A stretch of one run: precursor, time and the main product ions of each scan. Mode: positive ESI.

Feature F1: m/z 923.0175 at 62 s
[229.919, 10]; [234.961, 5]; [248.939, 6]; [250.909, 5]; [319.935, 12]; [320.922, 15]; [321.926, 27]; [322.929, 6]; [339.939, 7]; [342.921, 6]; [403.937, 5]; [411.934, 9]; [431.945, 9]; [433.940, 9]; [436.933, 5]; [441.998, 6]; [451.949, 13]; [453.951, 30]; [454.939, 10]; [495.987, 5]; [523.945, 8]; [543.956, 12]; [545.960, 29]; [563.955, 9]; [565.960, 32]; [566.955, 12]; [585.026, 5]; [655.977, 6]; [657.965, 18]; [675.980, 5]; [677.976, 84]; [678.965, 18]; [789.987, 83]; [790.988, 19]; [807.987, 6]; [923.006, 100]

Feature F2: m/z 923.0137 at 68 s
[229.928, 15]; [238.955, 5]; [250.910, 6]; [268.931, 8]; [299.932, 6]; [319.930, 18]; [320.924, 10]; [321.933, 22]; [339.949, 7]; [341.938, 10]; [342.920, 9]; [411.941, 7]; [431.957, 6]; [432.946, 6]; [433.945, 13]; [441.988, 5]; [451.948, 7]; [452.951, 5]; [453.950, 21]; [454.939, 11]; [543.960, 8]; [545.955, 15]; [563.962, 9]; [565.968, 56]; [566.955, 9]; [579.816, 5]; [655.982, 11]; [657.977, 13]; [675.986, 13]; [677.979, 72]; [678.979, 18]; [679.989, 6]; [769.991, 6]; [789.992, 90]; [791.004, 14]; [923.015, 100]

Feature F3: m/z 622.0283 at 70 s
[269.934, 8]; [331.950, 7]; [351.951, 5]; [389.307, 7]; [392.831, 8]; [393.967, 10]; [413.974, 7]; [415.971, 10]; [444.789, 5]; [455.982, 8]; [470.747, 6]; [477.020, 5]; [477.979, 7]; [478.999, 5]; [539.997, 30]; [558.002, 13]; [622.028, 100]

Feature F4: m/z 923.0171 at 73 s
[175.982, 6]; [247.929, 8]; [250.917, 6]; [256.958, 5]; [268.923, 5]; [319.936, 22]; [320.933, 6]; [321.928, 25]; [329.984, 5]; [341.939, 5]; [342.918, 6]; [361.940, 5]; [403.968, 5]; [411.950, 8]; [431.949, 8]; [433.942, 19]; [451.957, 8]; [453.953, 25]; [454.936, 13]; [460.974, 5]; [471.946, 5]; [523.958, 11]; [543.965, 6]; [545.964, 15]; [563.972, 12]; [565.962, 43]; [586.963, 7]; [655.971, 12]; [657.970, 13]; [675.995, 6]; [676.985, 5]; [677.979, 94]; [678.981, 17]; [789.986, 100]; [791.002, 10]; [923.010, 87]

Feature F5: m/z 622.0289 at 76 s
[229.913, 4]; [289.946, 10]; [331.955, 10]; [351.952, 6]; [414.784, 6]; [416.972, 4]; [428.855, 8]; [438.254, 7]; [455.992, 14]; [475.993, 7]; [477.766, 7]; [477.999, 6]; [515.764, 6]; [539.998, 12]; [541.018, 4]; [558.009, 11]; [622.028, 100]

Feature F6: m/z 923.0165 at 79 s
[247.923, 5]; [248.922, 5]; [250.911, 6]; [259.940, 5]; [291.932, 6]; [299.926, 13]; [319.934, 10]; [320.919, 7]; [321.931, 38]; [339.945, 8]; [341.929, 15]; [342.920, 11]; [362.931, 6]; [431.952, 8]; [433.948, 20]; [451.952, 11]; [453.954, 24]; [454.928, 10]; [474.928, 6]; [523.958, 6]; [543.965, 13]; [544.934, 6]; [545.955, 16]; [546.964, 7]; [563.962, 12]; [565.965, 45]; [566.954, 10]; [655.972, 6]; [657.978, 10]; [675.975, 9]; [677.979, 77]; [678.977, 11]; [770.001, 7]; [789.984, 80]; [790.990, 17]; [923.007, 100]

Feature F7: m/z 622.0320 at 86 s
[269.931, 6]; [274.938, 4]; [290.918, 8]; [311.989, 5]; [331.967, 4]; [352.946, 6]; [393.821, 7]; [395.979, 4]; [413.985, 5]; [414.960, 4]; [418.741, 7]; [428.850, 4]; [448.862, 6]; [455.982, 6]; [475.995, 13]; [477.983, 5]; [480.722, 4]; [492.779, 6]; [540.001, 25]; [558.011, 13]; [567.421, 6]; [613.146, 7]; [622.027, 100]

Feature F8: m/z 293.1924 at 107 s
[123.110, 23]; [128.098, 7]; [145.044, 36]; [148.095, 6]; [184.167, 7]; [193.138, 50]; [195.099, 6]; [202.106, 100]; [203.115, 13]; [214.077, 6]; [228.125, 8]; [232.924, 6]; [284.176, 4]

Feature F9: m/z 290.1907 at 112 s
[123.110, 27]; [143.089, 14]; [145.044, 25]; [146.047, 4]; [162.076, 6]; [178.088, 3]; [184.125, 7]; [193.138, 11]; [199.072, 3]; [202.106, 100]; [203.110, 6]; [214.012, 3]; [228.122, 7]; [234.186, 4]; [243.146, 3]; [246.156, 4]; [270.118, 4]; [284.187, 6]; [285.183, 5]

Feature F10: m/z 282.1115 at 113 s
[123.110, 8]; [126.047, 4]; [143.088, 28]; [145.044, 41]; [183.109, 13]; [202.107, 100]; [203.106, 11]; [204.014, 5]; [228.123, 8]; [243.144, 13]; [245.142, 9]; [251.913, 7]; [253.036, 4]; [256.827, 6]; [260.099, 5]

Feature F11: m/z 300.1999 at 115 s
[123.111, 15]; [145.043, 30]; [159.060, 13]; [184.171, 5]; [188.093, 5]; [193.139, 37]; [202.105, 100]; [203.107, 13]; [206.154, 4]; [216.118, 44]; [228.110, 10]; [234.957, 3]; [245.131, 4]; [248.927, 3]; [265.086, 4]; [278.101, 5]; [283.117, 3]; [284.182, 5]; [300.197, 3]

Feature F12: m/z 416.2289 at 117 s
[123.110, 18]; [145.044, 7]; [155.076, 12]; [159.063, 25]; [176.090, 12]; [202.104, 52]; [203.108, 4]; [211.132, 6]; [216.121, 100]; [217.125, 12]; [228.123, 5]; [242.140, 7]; [270.074, 5]; [284.180, 4]; [287.178, 5]; [295.092, 5]; [296.302, 5]; [302.139, 5]; [303.144, 5]; [307.186, 6]; [308.137, 6]; [313.197, 5]; [321.893, 5]; [323.125, 4]; [343.163, 5]; [346.655, 5]; [364.188, 5]; [373.141, 4]; [378.115, 4]; [383.200, 7]; [387.366, 5]; [400.269, 5]; [401.144, 4]; [409.187, 3]; [411.144, 5]; [416.232, 34]

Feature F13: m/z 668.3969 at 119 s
[126.050, 10]; [167.112, 10]; [211.141, 20]; [212.110, 12]; [223.144, 8]; [231.095, 13]; [248.124, 19]; [308.195, 21]; [309.198, 23]; [312.191, 16]; [343.198, 8]; [365.232, 12]; [385.274, 10]; [391.232, 9]; [393.134, 9]; [407.018, 10]; [409.242, 10]; [421.282, 10]; [435.198, 11]; [439.193, 12]; [440.243, 12]; [447.470, 10]; [458.263, 28]; [464.415, 9]; [486.207, 11]; [508.336, 9]; [522.335, 9]; [529.624, 11]; [537.300, 12]; [538.286, 13]; [555.316, 100]; [556.311, 37]; [582.253, 15]; [588.288, 12]; [604.721, 9]; [668.404, 14]

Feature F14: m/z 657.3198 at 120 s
[217.087, 5]; [238.118, 5]; [244.127, 6]; [247.074, 6]; [296.127, 6]; [298.127, 5]; [306.751, 6]; [308.154, 5]; [341.199, 5]; [362.155, 8]; [365.190, 8]; [368.870, 8]; [428.253, 7]; [444.102, 5]; [450.178, 5]; [459.210, 14]; [460.221, 7]; [461.192, 5]; [471.991, 7]; [487.144, 5]; [522.256, 7]; [541.301, 6]; [541.766, 6]; [546.312, 6]; [556.274, 44]; [556.719, 8]; [557.269, 21]; [560.219, 5]; [571.237, 7]; [587.778, 7]; [595.322, 41]; [596.316, 11]; [597.317, 5]; [613.282, 7]; [639.316, 6]; [657.319, 100]

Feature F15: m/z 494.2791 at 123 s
[183.147, 19]; [184.130, 8]; [185.091, 7]; [199.108, 6]; [211.139, 14]; [215.133, 7]; [226.164, 7]; [245.118, 7]; [266.115, 38]; [273.111, 7]; [318.108, 6]; [328.234, 6]; [344.177, 7]; [351.204, 98]; [352.205, 8]; [360.854, 8]; [366.085, 8]; [368.891, 7]; [379.201, 14]; [389.213, 44]; [389.722, 12]; [390.210, 13]; [396.875, 9]; [398.172, 6]; [400.829, 8]; [435.138, 9]; [437.736, 100]; [438.235, 58]; [438.746, 19]; [439.737, 8]; [450.164, 8]; [466.217, 7]; [468.196, 7]; [491.258, 10]; [492.115, 7]; [494.273, 23]

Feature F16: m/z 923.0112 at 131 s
[229.923, 7]; [238.971, 7]; [250.907, 9]; [259.930, 7]; [299.930, 13]; [319.932, 5]; [320.931, 9]; [321.924, 23]; [326.199, 5]; [339.934, 13]; [341.938, 10]; [401.108, 6]; [411.940, 7]; [431.948, 8]; [432.946, 6]; [433.947, 13]; [451.955, 6]; [453.949, 18]; [454.930, 8]; [496.276, 8]; [543.949, 7]; [545.947, 15]; [565.958, 41]; [566.955, 14]; [624.242, 5]; [635.958, 9]; [655.978, 8]; [657.959, 16]; [675.978, 12]; [677.974, 84]; [678.971, 6]; [789.982, 88]; [790.990, 21]; [807.996, 10]; [846.245, 6]; [923.013, 100]

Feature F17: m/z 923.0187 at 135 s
[229.920, 6]; [247.926, 6]; [250.915, 5]; [256.962, 6]; [259.940, 4]; [292.920, 6]; [319.937, 5]; [321.929, 27]; [341.937, 5]; [342.917, 6]; [360.921, 5]; [411.949, 6]; [431.934, 6]; [432.652, 5]; [433.938, 14]; [436.941, 5]; [451.952, 12]; [453.945, 16]; [516.950, 5]; [523.950, 8]; [543.965, 10]; [545.954, 19]; [546.939, 5]; [563.958, 6]; [565.959, 34]; [566.958, 8]; [655.962, 13]; [657.970, 15]; [675.971, 13]; [677.976, 73]; [678.966, 9]; [769.985, 7]; [789.987, 94]; [790.990, 18]; [918.252, 5]; [923.013, 100]

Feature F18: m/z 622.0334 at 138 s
[285.184, 9]; [392.839, 9]; [394.861, 9]; [402.170, 8]; [409.141, 7]; [413.978, 9]; [414.970, 6]; [415.974, 8]; [419.848, 8]; [428.863, 7]; [430.507, 8]; [446.853, 5]; [460.192, 8]; [475.993, 8]; [477.992, 9]; [478.999, 5]; [479.999, 5]; [485.278, 9]; [487.201, 10]; [495.999, 5]; [527.198, 6]; [533.207, 11]; [540.009, 21]; [541.014, 5]; [558.006, 10]; [566.941, 8]; [622.031, 100]

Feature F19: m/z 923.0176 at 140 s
[259.945, 4]; [262.125, 4]; [299.940, 8]; [319.927, 11]; [320.918, 5]; [321.931, 22]; [339.934, 6]; [341.933, 9]; [342.921, 5]; [359.940, 7]; [431.947, 11]; [433.939, 14]; [439.989, 5]; [451.962, 8]; [452.937, 4]; [453.943, 14]; [454.939, 9]; [473.284, 5]; [523.942, 11]; [543.960, 6]; [545.956, 18]; [563.966, 7]; [565.962, 29]; [566.966, 10]; [637.952, 6]; [657.977, 7]; [675.989, 11]; [676.987, 8]; [677.981, 62]; [678.970, 12]; [679.963, 5]; [789.996, 82]; [790.990, 15]; [791.989, 5]; [911.407, 4]; [923.011, 100]

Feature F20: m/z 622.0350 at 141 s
[227.125, 36]; [229.151, 39]; [285.186, 38]; [285.947, 77]; [345.350, 42]; [361.127, 46]; [392.001, 33]; [393.158, 45]; [393.971, 82]; [397.048, 42]; [434.968, 34]; [449.115, 41]; [455.986, 45]; [457.975, 28]; [475.989, 97]; [477.995, 100]; [507.228, 43]; [515.734, 46]; [518.263, 54]; [539.994, 99]; [542.951, 45]; [557.786, 45]; [558.019, 66]; [580.260, 38]; [596.269, 29]

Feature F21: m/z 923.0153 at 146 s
[175.984, 7]; [236.956, 8]; [238.953, 11]; [247.936, 6]; [248.911, 11]; [258.977, 6]; [299.929, 10]; [301.913, 5]; [319.937, 7]; [321.930, 28]; [329.972, 6]; [337.972, 5]; [341.940, 13]; [342.933, 6]; [362.932, 6]; [431.943, 9]; [433.946, 10]; [441.972, 6]; [451.955, 13]; [453.953, 10]; [454.931, 11]; [543.968, 8]; [545.955, 21]; [546.947, 6]; [557.245, 6]; [565.966, 41]; [566.959, 14]; [657.975, 13]; [675.977, 10]; [677.976, 94]; [678.983, 13]; [784.300, 5]; [789.989, 91]; [791.001, 16]; [808.004, 8]; [923.009, 100]

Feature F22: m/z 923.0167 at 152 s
[175.985, 8]; [248.920, 7]; [319.927, 5]; [321.932, 16]; [328.960, 6]; [330.957, 8]; [339.944, 10]; [340.923, 7]; [341.929, 7]; [348.974, 5]; [411.948, 8]; [413.929, 11]; [429.954, 6]; [431.948, 7]; [433.942, 19]; [451.963, 9]; [453.950, 21]; [454.938, 13]; [472.949, 6]; [510.284, 12]; [511.282, 10]; [515.969, 6]; [523.946, 14]; [543.966, 11]; [545.954, 14]; [563.962, 7]; [565.965, 26]; [566.953, 9]; [655.979, 8]; [657.977, 13]; [677.979, 59]; [678.975, 14]; [769.979, 10]; [789.989, 100]; [790.993, 15]; [923.018, 83]

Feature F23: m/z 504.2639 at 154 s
[244.121, 1]; [281.191, 1]; [337.254, 1]; [337.987, 1]; [339.183, 1]; [354.259, 1]; [361.815, 1]; [373.318, 1]; [387.802, 1]; [389.460, 1]; [392.805, 1]; [406.236, 1]; [411.057, 1]; [412.269, 2]; [422.225, 1]; [424.244, 2]; [435.044, 1]; [442.252, 2]; [446.783, 1]; [450.223, 2]; [451.226, 1]; [458.252, 1]; [460.261, 2]; [461.273, 1]; [468.236, 4]; [478.268, 1]; [480.250, 1]; [484.120, 1]; [486.250, 19]; [487.027, 1]; [487.248, 6]; [488.264, 1]; [489.299, 2]; [495.257, 1]; [502.758, 1]; [504.259, 100]

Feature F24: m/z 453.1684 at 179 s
[202.114, 8]; [321.032, 4]; [341.246, 4]; [368.846, 7]; [370.812, 8]; [374.812, 7]; [409.176, 100]; [410.175, 35]; [411.197, 7]; [428.859, 8]; [434.142, 6]; [453.163, 19]

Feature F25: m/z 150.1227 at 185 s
[120.080, 5]; [134.093, 8]; [135.098, 37]; [136.104, 9]; [150.125, 100]

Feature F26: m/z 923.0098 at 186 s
[175.980, 5]; [229.925, 8]; [249.929, 8]; [277.935, 5]; [291.938, 11]; [319.934, 9]; [320.914, 8]; [321.932, 34]; [341.934, 34]; [411.946, 5]; [431.945, 9]; [433.943, 10]; [451.952, 13]; [453.958, 18]; [454.932, 13]; [471.969, 8]; [516.050, 9]; [523.970, 9]; [543.979, 11]; [545.947, 22]; [546.943, 10]; [565.968, 41]; [570.964, 10]; [655.964, 9]; [657.978, 27]; [670.444, 7]; [675.984, 10]; [677.984, 75]; [678.978, 21]; [711.691, 6]; [769.991, 10]; [789.996, 89]; [791.003, 19]; [792.003, 7]; [807.997, 8]; [923.018, 100]

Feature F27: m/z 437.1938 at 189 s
[300.858, 4]; [303.118, 5]; [305.026, 11]; [306.846, 4]; [314.814, 6]; [325.737, 6]; [360.439, 7]; [437.193, 100]

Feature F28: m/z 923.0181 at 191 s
[155.979, 9]; [227.931, 7]; [236.956, 5]; [247.930, 17]; [277.967, 7]; [299.924, 8]; [317.951, 7]; [319.928, 14]; [321.929, 11]; [339.936, 12]; [341.935, 12]; [342.911, 10]; [368.978, 5]; [431.953, 9]; [433.943, 16]; [451.947, 14]; [453.950, 42]; [454.936, 8]; [523.948, 8]; [524.263, 5]; [543.953, 18]; [545.954, 13]; [563.966, 12]; [565.964, 43]; [566.956, 8]; [655.971, 9]; [657.957, 8]; [675.976, 21]; [677.976, 86]; [678.971, 26]; [788.560, 6]; [789.994, 100]; [790.990, 22]; [807.999, 9]; [860.754, 7]; [923.009, 95]

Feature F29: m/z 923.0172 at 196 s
[175.986, 9]; [228.894, 6]; [229.918, 11]; [236.965, 9]; [277.944, 10]; [319.930, 8]; [321.932, 39]; [339.943, 8]; [341.918, 11]; [342.926, 9]; [350.968, 10]; [411.959, 7]; [433.946, 20]; [451.938, 10]; [453.956, 16]; [454.933, 14]; [462.986, 6]; [515.946, 6]; [523.966, 14]; [543.966, 7]; [545.968, 18]; [563.966, 8]; [564.944, 9]; [565.972, 43]; [566.968, 15]; [655.996, 10]; [657.964, 16]; [675.979, 25]; [677.982, 95]; [678.990, 13]; [769.992, 6]; [789.990, 100]; [790.992, 20]; [807.995, 7]; [902.017, 7]; [923.017, 99]

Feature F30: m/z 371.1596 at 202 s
[142.154, 100]; [143.160, 10]; [202.181, 13]

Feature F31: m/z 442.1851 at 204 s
[283.264, 42]; [284.265, 6]; [300.290, 23]; [340.322, 100]; [341.322, 18]; [342.331, 4]; [384.342, 4]; [401.164, 3]; [440.409, 50]

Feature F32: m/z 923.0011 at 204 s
[247.930, 12]; [250.916, 10]; [299.935, 12]; [319.919, 9]; [321.929, 30]; [339.935, 7]; [341.935, 8]; [342.926, 7]; [360.927, 10]; [407.963, 7]; [413.929, 8]; [432.944, 9]; [433.930, 7]; [445.429, 7]; [451.956, 9]; [452.951, 7]; [453.952, 27]; [454.936, 9]; [543.962, 7]; [545.948, 14]; [550.891, 6]; [552.209, 6]; [563.951, 14]; [565.956, 28]; [566.949, 9]; [634.261, 6]; [655.975, 10]; [657.977, 17]; [658.959, 10]; [675.980, 7]; [677.976, 60]; [678.964, 18]; [789.992, 81]; [790.982, 16]; [808.007, 10]; [923.008, 100]

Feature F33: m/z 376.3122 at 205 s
[123.113, 13]; [302.198, 26]; [311.294, 100]; [312.305, 9]; [315.150, 6]; [326.278, 6]; [328.318, 8]; [340.316, 7]; [341.231, 5]; [368.350, 79]; [369.356, 20]; [370.367, 8]; [376.308, 14]

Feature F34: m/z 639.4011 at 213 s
[553.298, 4]; [637.384, 2]; [639.407, 100]

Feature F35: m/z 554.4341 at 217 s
[123.110, 4]; [283.264, 31]; [284.267, 6]; [340.320, 100]; [341.322, 23]; [366.339, 8]; [422.419, 6]; [473.329, 7]; [551.354, 40]; [552.355, 22]

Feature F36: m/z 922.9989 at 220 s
[155.977, 5]; [229.921, 10]; [236.972, 10]; [317.943, 10]; [319.941, 8]; [321.929, 14]; [327.981, 5]; [339.934, 10]; [341.932, 13]; [342.915, 6]; [360.919, 7]; [411.956, 7]; [431.942, 16]; [433.939, 9]; [451.943, 20]; [453.948, 16]; [454.956, 7]; [543.951, 12]; [545.958, 17]; [546.997, 5]; [563.955, 13]; [564.972, 5]; [565.956, 30]; [566.958, 11]; [586.952, 8]; [627.983, 8]; [635.978, 5]; [655.968, 7]; [657.981, 7]; [675.984, 11]; [677.975, 59]; [678.975, 14]; [789.986, 64]; [790.987, 16]; [808.021, 11]; [923.012, 100]

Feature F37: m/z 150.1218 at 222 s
[134.090, 9]; [135.098, 39]; [136.100, 2]; [150.122, 100]

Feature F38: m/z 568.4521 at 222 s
[123.113, 7]; [311.111, 4]; [311.296, 51]; [312.292, 9]; [368.353, 100]; [369.354, 17]; [370.365, 3]; [394.368, 10]; [395.382, 5]; [565.362, 12]; [566.371, 4]

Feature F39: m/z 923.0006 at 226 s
[229.917, 8]; [247.934, 9]; [250.906, 12]; [256.956, 5]; [321.927, 25]; [341.933, 7]; [348.967, 5]; [349.987, 6]; [411.961, 6]; [431.960, 6]; [433.953, 14]; [451.955, 16]; [453.951, 29]; [454.928, 8]; [525.954, 9]; [543.994, 5]; [545.959, 15]; [563.973, 15]; [565.956, 31]; [657.973, 16]; [677.970, 51]; [678.965, 20]; [789.990, 67]; [790.990, 22]; [808.035, 7]; [923.012, 100]

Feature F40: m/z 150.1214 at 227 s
[134.092, 16]; [135.098, 42]; [136.103, 6]; [137.106, 3]; [150.124, 100]

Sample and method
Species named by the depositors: Multiple
Acquired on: micrOTOF-Q II
Preparation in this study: Ethyl acetate extracts of isolate cultures; LC-MS on micrOTOF-Q II.
Strain: isolate 201
Extract: ethyl acetate
Keywords: Soil, Roots, Root Exudate, Phosphate
